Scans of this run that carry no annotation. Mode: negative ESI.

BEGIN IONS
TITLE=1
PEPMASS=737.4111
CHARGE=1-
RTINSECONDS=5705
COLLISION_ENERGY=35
692.7831 32
693.4331 100
703.4719 5
END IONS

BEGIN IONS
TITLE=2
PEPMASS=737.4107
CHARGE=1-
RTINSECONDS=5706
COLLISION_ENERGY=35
691.7657 41
692.3813 100
END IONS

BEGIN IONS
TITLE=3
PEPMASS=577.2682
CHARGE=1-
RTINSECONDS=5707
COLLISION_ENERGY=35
206.9837 9
224.9753 90
277.3032 8
299.1166 100
317.1614 6
493.0150 14
513.1578 8
END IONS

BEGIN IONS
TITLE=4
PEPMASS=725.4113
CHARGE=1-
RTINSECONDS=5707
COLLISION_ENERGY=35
211.1682 7
249.2293 4
295.1769 5
431.4780 4
551.3337 5
553.5942 6
581.2136 10
597.5745 7
625.5777 5
641.2237 4
670.5157 4
679.2762 100
707.3311 32
END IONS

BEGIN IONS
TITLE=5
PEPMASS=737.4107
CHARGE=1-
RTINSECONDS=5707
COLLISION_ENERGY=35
691.6807 4
693.2538 100
END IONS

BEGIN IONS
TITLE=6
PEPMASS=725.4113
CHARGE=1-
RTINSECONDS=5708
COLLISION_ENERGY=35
250.2565 22
325.2256 42
349.0960 18
369.2732 17
449.2836 18
505.5209 22
510.9729 38
527.5190 16
579.7169 28
623.5812 27
643.2080 19
663.1596 16
672.4293 21
673.2679 20
680.3904 100
681.4356 68
682.6161 28
691.3049 28
695.5390 33
708.5349 27
709.4759 43
711.6682 48
END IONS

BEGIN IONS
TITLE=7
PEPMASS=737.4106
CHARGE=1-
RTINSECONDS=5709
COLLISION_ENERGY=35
691.2781 7
693.2256 100
END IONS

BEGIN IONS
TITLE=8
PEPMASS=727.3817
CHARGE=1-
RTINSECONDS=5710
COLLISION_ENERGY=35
297.2200 11
311.3670 16
329.3289 18
357.2875 15
387.3678 9
447.1542 22
451.3292 14
459.4677 8
472.2974 6
557.1909 8
579.4464 10
581.2420 17
623.4393 48
634.7984 14
654.6192 19
680.3447 100
681.1625 21
683.4275 21
691.4169 82
695.5093 26
709.6219 27
711.9130 7
END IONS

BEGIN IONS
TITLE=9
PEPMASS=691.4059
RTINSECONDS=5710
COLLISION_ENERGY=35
195.0994 6
205.0353 18
223.1688 87
249.2613 69
266.9753 6
411.4456 7
427.1539 5
427.7546 6
441.0972 31
447.8705 5
459.3279 100
485.1569 10
511.4758 4
601.5879 4
645.2049 15
647.5953 6
672.6813 4
673.3301 6
676.5461 6
END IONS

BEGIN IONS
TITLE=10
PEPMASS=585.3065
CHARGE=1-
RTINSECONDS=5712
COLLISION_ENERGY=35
277.3101 100
495.7081 4
541.6086 6
549.3365 6
567.1423 5
END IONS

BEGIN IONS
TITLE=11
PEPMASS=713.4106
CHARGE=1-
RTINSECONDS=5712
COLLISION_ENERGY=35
245.1313 20
277.3219 100
297.1548 10
321.2786 10
389.2173 9
399.1337 30
407.0416 24
419.4200 28
445.0981 12
459.2582 31
465.5104 18
498.1730 13
513.0643 20
547.4130 27
548.9719 13
612.9941 10
666.8712 80
667.4714 93
677.2990 23
694.0640 24
695.0934 21
695.7077 12
END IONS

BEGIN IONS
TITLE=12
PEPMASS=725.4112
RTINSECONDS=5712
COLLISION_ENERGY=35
249.2397 15
275.3358 13
277.0282 20
279.3336 9
381.0967 7
388.6638 8
402.2808 21
449.1634 5
465.3438 9
579.6650 8
624.4539 7
638.6883 13
641.8726 12
651.2197 7
661.2679 10
679.1589 100
681.3626 14
684.2877 7
685.1613 13
689.3202 7
707.1600 49
708.3178 31
END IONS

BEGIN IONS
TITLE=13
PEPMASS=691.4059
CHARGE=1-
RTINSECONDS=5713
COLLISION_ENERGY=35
205.1614 11
223.1645 67
249.3112 100
253.0569 11
255.0786 5
299.1919 8
393.1916 4
411.2830 5
440.8255 8
441.4342 31
459.2266 85
603.2838 7
645.1531 9
647.3939 5
654.9055 5
655.5788 4
673.1729 8
END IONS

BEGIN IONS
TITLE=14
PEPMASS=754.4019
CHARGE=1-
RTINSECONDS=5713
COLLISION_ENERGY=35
254.2263 55
397.3143 92
402.0829 40
427.9543 36
442.1578 29
554.0620 22
558.2440 33
605.7897 100
662.8788 30
668.2069 23
675.6211 20
693.7270 25
708.8421 26
718.5119 48
723.0159 90
726.9748 45
END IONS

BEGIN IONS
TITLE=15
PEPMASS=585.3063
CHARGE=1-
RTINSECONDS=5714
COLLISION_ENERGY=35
233.1596 6
255.2303 9
276.7783 100
291.0114 17
300.9919 10
303.2340 11
319.3309 12
325.2827 11
349.3354 5
374.4094 18
455.0934 5
494.5519 6
498.0766 7
499.1905 10
508.4390 13
515.4850 9
526.4838 10
541.2839 40
542.4627 12
551.1778 18
567.2778 22
568.1672 23
END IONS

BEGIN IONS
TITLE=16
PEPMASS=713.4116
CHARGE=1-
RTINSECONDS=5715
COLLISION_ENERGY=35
277.3260 31
406.6889 4
407.3206 9
456.7922 7
457.3998 5
459.2963 9
460.3526 5
513.0554 11
667.1048 100
667.7203 13
677.1004 10
694.8408 13
END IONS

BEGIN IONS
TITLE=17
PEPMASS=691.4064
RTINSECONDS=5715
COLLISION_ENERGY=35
223.2159 100
249.2049 90
253.2180 16
427.3611 15
437.7603 7
441.3489 22
459.2570 92
499.2401 6
543.6254 5
589.4716 9
615.2741 5
627.4523 10
644.9167 12
655.5027 16
663.3864 5
673.0515 6
675.1180 7
END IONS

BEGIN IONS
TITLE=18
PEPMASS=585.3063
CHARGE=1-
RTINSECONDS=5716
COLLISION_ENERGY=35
277.2888 100
278.3204 28
568.3176 6
569.4459 4
END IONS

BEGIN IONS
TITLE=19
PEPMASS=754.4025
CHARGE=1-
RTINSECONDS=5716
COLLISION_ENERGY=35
359.1758 30
381.4699 22
384.3062 29
409.0997 12
411.3103 35
429.3913 30
475.4521 23
481.2483 29
534.5013 25
589.9843 12
599.2623 28
640.3906 45
670.6577 19
691.8997 9
699.6230 9
708.6141 37
709.6718 28
710.4550 12
711.2222 42
718.6932 32
727.0161 100
736.5134 25
END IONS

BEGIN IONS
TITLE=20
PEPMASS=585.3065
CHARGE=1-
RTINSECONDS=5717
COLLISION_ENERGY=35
187.1132 37
201.0766 35
216.1646 15
249.2340 25
273.2715 21
291.2898 78
300.2531 22
340.3226 15
367.3712 16
429.1058 27
441.3909 25
459.5046 24
484.5920 20
531.7479 16
533.4858 17
538.3964 40
541.5471 79
549.3953 22
555.4005 23
566.5999 32
567.3015 100
568.4514 30
END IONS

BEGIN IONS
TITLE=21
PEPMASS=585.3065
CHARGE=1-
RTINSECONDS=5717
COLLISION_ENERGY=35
277.2386 100
278.2289 30
291.2538 6
END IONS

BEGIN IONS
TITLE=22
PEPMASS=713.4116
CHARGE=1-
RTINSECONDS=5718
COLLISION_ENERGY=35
277.2998 62
285.1455 5
343.1489 5
385.1508 6
388.7765 6
389.4540 10
407.1326 17
459.4915 14
513.1448 9
545.4891 5
567.8283 5
596.6484 4
637.5561 12
656.5016 4
659.7873 4
667.2505 100
695.4242 7
END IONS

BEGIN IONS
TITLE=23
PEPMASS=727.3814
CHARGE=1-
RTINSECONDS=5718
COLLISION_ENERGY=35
299.2375 34
327.3268 23
360.0737 72
390.2542 48
448.3885 27
563.5829 32
567.3469 35
585.5327 33
599.4471 35
647.3000 27
649.6478 27
672.6354 39
675.6859 32
682.8862 74
683.9062 100
692.6452 37
693.3942 41
696.2366 74
697.2183 56
711.2115 89
711.8848 75
713.9822 67
END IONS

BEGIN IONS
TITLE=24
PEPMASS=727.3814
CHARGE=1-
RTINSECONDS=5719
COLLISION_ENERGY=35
252.8853 10
299.0013 14
364.3932 13
388.1266 10
401.1690 10
402.3301 10
447.4927 28
490.6943 10
509.5729 11
544.8890 69
581.9600 8
584.2984 14
654.9645 14
681.1149 33
682.5507 19
683.6628 16
684.5390 20
685.4373 10
691.3920 100
692.6053 14
700.4532 9
710.0627 33
END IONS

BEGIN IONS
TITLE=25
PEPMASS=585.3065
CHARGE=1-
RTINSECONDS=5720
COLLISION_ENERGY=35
277.2679 100
278.2461 32
END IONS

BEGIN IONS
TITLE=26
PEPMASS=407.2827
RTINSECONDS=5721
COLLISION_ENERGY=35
343.3927 5
389.4214 100
END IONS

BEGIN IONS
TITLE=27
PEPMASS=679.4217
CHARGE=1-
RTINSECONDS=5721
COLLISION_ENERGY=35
211.1120 55
249.3113 26
253.0445 5
277.1821 10
327.4059 6
401.0719 5
429.3915 20
447.4434 16
485.3807 4
499.1738 8
557.2814 31
575.4729 9
605.5406 9
615.0488 27
633.4255 48
635.1835 100
660.4147 11
661.5621 9
662.1747 8
END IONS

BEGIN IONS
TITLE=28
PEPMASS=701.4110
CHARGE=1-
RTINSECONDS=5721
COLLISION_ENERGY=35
307.2084 6
433.7775 7
447.3232 26
448.2214 11
463.1321 7
495.5816 4
518.4817 6
535.4971 5
645.3973 6
653.7703 5
654.6962 9
655.3858 100
657.5339 11
665.7892 5
681.1326 5
683.6434 43
684.5308 7
685.7125 7
686.5748 12
END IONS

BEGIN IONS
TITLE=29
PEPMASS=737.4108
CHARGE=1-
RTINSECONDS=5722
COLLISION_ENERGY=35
691.2796 100
END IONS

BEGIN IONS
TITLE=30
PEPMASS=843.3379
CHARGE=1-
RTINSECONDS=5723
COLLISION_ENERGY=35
291.9032 8
306.2125 6
310.1286 16
322.0157 7
336.3435 5
351.1494 7
423.2081 8
443.4161 23
487.3428 54
527.1482 6
545.1694 8
587.1655 30
635.5952 8
653.5261 12
655.6625 6
667.3745 100
697.4189 13
782.8898 5
799.2846 11
800.9331 10
801.5850 13
823.9357 7
END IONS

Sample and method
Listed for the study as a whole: Petroselinum crispum, blank sample
Acquired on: LTQ-FT (Thermo Fisher Scientific)
Sample: organism: Petroselinum crispum; treatment: cultivation shelf grown; cultivar: Paramount; tissue: shoot
Study: LC-MS analysis of parsley
